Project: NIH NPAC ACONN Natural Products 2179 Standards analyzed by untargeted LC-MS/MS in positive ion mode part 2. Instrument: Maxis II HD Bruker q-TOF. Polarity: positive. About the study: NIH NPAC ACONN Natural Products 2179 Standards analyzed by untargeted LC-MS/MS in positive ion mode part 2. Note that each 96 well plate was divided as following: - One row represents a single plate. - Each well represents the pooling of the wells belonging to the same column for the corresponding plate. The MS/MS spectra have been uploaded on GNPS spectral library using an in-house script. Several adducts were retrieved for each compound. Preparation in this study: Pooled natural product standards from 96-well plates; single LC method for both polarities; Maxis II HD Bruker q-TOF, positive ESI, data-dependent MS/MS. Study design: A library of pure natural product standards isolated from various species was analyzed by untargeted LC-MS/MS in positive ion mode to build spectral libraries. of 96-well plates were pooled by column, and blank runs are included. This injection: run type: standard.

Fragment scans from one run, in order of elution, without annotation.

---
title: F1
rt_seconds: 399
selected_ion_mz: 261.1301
masses: [137.9266, 154.9480, 155.9541, 170.9935, 172.9594, 182.9402, 193.9702, 194.0090, 245.1482, 261.1321]
heights: [4, 19, 6, 14, 8, 4, 5, 10, 4, 100]

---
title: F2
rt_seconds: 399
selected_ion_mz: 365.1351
masses: [154.9531, 155.9603, 174.9896, 189.0073, 228.9834, 248.1561, 290.8958, 311.9914, 342.0211, 365.1340]
heights: [15, 6, 7, 11, 6, 6, 7, 8, 7, 100]

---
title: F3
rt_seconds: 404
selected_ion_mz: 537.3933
masses: [80.9471, 135.0002, 207.0986, 254.2569, 281.2967, 282.2777, 283.2794, 451.2493, 452.5039, 537.3951]
heights: [3, 4, 4, 4, 4, 13, 7, 4, 3, 100]

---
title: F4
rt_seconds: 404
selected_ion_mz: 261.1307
masses: [119.0480, 124.9363, 154.9474, 156.9624, 161.0925, 170.9975, 175.9993, 189.0094, 194.0093, 261.1308]
heights: [5, 6, 8, 11, 6, 5, 5, 5, 10, 100]

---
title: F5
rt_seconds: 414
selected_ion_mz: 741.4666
masses: [327.0786, 383.1425, 439.2044, 495.2691, 496.2731, 551.3280, 607.3949, 608.3986, 663.4551, 664.4608]
heights: [28, 61, 89, 100, 24, 54, 76, 27, 100, 31]

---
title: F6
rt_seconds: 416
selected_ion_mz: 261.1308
masses: [140.9292, 152.9553, 152.9860, 170.9936, 172.9559, 184.9358, 194.0104, 228.8942, 256.8891, 261.1324]
heights: [5, 7, 6, 19, 20, 8, 5, 7, 6, 100]

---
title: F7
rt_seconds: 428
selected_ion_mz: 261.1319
masses: [79.0203, 115.9657, 147.0765, 154.9431, 166.9588, 170.9947, 189.0891, 194.0087, 228.0493, 261.1305]
heights: [12, 6, 8, 7, 6, 28, 8, 9, 6, 100]

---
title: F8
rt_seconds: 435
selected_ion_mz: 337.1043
masses: [90.9773, 139.0596, 149.0069, 152.9603, 154.9683, 182.9347, 184.9953, 234.0910, 291.1270, 337.1047]
heights: [8, 8, 10, 8, 7, 6, 8, 8, 11, 100]

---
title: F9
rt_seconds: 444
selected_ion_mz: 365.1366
masses: [90.9778, 140.9818, 140.9964, 156.9802, 162.0288, 168.9459, 213.8921, 229.0141, 300.8903, 318.9528]
heights: [54, 60, 69, 61, 45, 40, 53, 46, 100, 57]

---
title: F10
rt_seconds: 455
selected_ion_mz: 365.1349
masses: [105.0438, 125.9440, 162.9978, 181.0107, 300.8764, 318.8872, 319.0603, 327.0122, 336.9870, 365.1374]
heights: [8, 5, 23, 9, 11, 6, 9, 21, 7, 100]

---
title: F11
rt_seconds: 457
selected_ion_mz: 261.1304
masses: [79.0151, 95.9487, 105.0717, 122.9383, 151.1075, 152.9516, 154.9454, 170.9929, 172.9567, 261.1294]
heights: [6, 4, 6, 4, 6, 5, 10, 5, 6, 100]

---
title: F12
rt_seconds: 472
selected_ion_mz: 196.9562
masses: [72.9355, 86.9445, 90.9448, 124.9237, 134.9546, 138.9520, 140.9206, 152.9677, 154.9464, 155.9479]
heights: [27, 23, 39, 21, 100, 26, 20, 44, 20, 34]

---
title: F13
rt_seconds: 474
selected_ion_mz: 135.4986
masses: [72.9364, 77.9866, 86.0019, 86.9924, 90.9471, 95.0097, 95.9984, 104.0115, 108.9588, 116.9092]
heights: [25, 20, 16, 33, 38, 100, 60, 20, 27, 9]

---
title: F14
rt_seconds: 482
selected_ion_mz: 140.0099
masses: [78.9960, 80.9876, 88.9938, 97.0081, 99.0036, 106.9766, 107.8770, 110.0079, 117.0035, 124.9674]
heights: [37, 17, 14, 100, 79, 11, 11, 21, 15, 21]

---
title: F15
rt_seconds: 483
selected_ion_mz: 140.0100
masses: [78.9970, 80.9908, 87.9987, 88.9923, 97.0068, 99.0034, 110.0083, 122.9640, 124.9666, 127.9514]
heights: [30, 23, 9, 14, 100, 94, 11, 12, 38, 13]

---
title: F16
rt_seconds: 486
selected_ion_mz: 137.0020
masses: [77.9884, 86.0029, 86.9920, 87.9289, 95.0090, 95.9989, 102.9514, 104.0136, 105.0155, 116.0062]
heights: [16, 32, 45, 6, 100, 64, 7, 43, 6, 26]

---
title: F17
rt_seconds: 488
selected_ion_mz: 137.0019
masses: [76.9961, 77.9865, 80.0123, 86.0032, 86.9922, 87.9999, 95.0091, 95.9983, 104.0129, 116.0055]
heights: [11, 16, 7, 25, 77, 9, 100, 51, 37, 9]

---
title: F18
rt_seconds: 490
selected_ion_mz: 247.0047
masses: [125.0013, 143.0109, 143.9825, 153.8940, 159.0070, 168.9170, 168.9914, 171.9054, 186.9273, 187.0004]
heights: [17, 39, 30, 24, 100, 19, 20, 38, 45, 66]

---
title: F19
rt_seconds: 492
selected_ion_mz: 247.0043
masses: [125.0009, 140.9953, 143.0105, 143.9834, 153.8944, 159.0067, 168.9924, 171.9064, 186.9278, 187.0011]
heights: [24, 24, 48, 32, 18, 100, 26, 42, 57, 67]

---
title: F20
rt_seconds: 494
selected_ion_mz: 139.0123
masses: [78.9975, 79.0213, 88.9887, 97.0077, 99.0026, 101.9955, 104.9590, 109.0113, 120.9920, 123.9754]
heights: [38, 5, 15, 100, 6, 8, 6, 7, 5, 5]

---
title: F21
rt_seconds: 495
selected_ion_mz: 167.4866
masses: [72.9361, 79.0208, 90.9463, 100.0009, 101.9978, 109.0077, 134.9193, 134.9567, 152.9302, 152.9692]
heights: [34, 29, 35, 77, 100, 59, 27, 80, 28, 42]

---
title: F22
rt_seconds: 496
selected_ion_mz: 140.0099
masses: [78.9955, 80.9912, 88.9884, 97.0071, 99.0043, 101.0053, 109.9747, 117.0121, 123.9761, 124.9649]
heights: [28, 14, 17, 100, 74, 14, 11, 19, 11, 37]

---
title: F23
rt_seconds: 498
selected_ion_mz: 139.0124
masses: [78.9962, 79.0173, 86.9936, 88.9917, 95.9996, 97.0061, 99.0032, 100.0042, 118.0159, 122.9689]
heights: [32, 7, 6, 14, 4, 100, 6, 4, 5, 13]

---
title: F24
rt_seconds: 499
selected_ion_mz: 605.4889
masses: [137.9238, 152.9482, 155.9341, 170.9584, 188.9666, 453.9513, 545.4907, 546.0008, 565.9644, 575.5016]
heights: [20, 56, 19, 100, 16, 10, 76, 18, 13, 15]

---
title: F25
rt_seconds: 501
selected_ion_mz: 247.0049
masses: [125.0001, 143.0108, 143.9819, 159.0057, 168.9167, 168.9954, 171.9037, 186.9296, 187.0004, 189.9159]
heights: [12, 44, 34, 100, 23, 23, 28, 40, 66, 16]

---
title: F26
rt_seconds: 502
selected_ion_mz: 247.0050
masses: [140.9950, 143.0102, 143.9816, 159.0076, 168.9149, 168.9912, 171.9034, 186.9262, 187.0015, 189.9160]
heights: [12, 28, 21, 100, 15, 29, 27, 43, 56, 13]

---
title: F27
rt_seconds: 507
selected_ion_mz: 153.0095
masses: [78.9964, 97.0079, 101.0096, 104.9942, 109.0123, 110.0176, 118.0159, 123.0084, 140.9795, 141.0174]
heights: [32, 100, 17, 14, 18, 28, 10, 26, 25, 44]
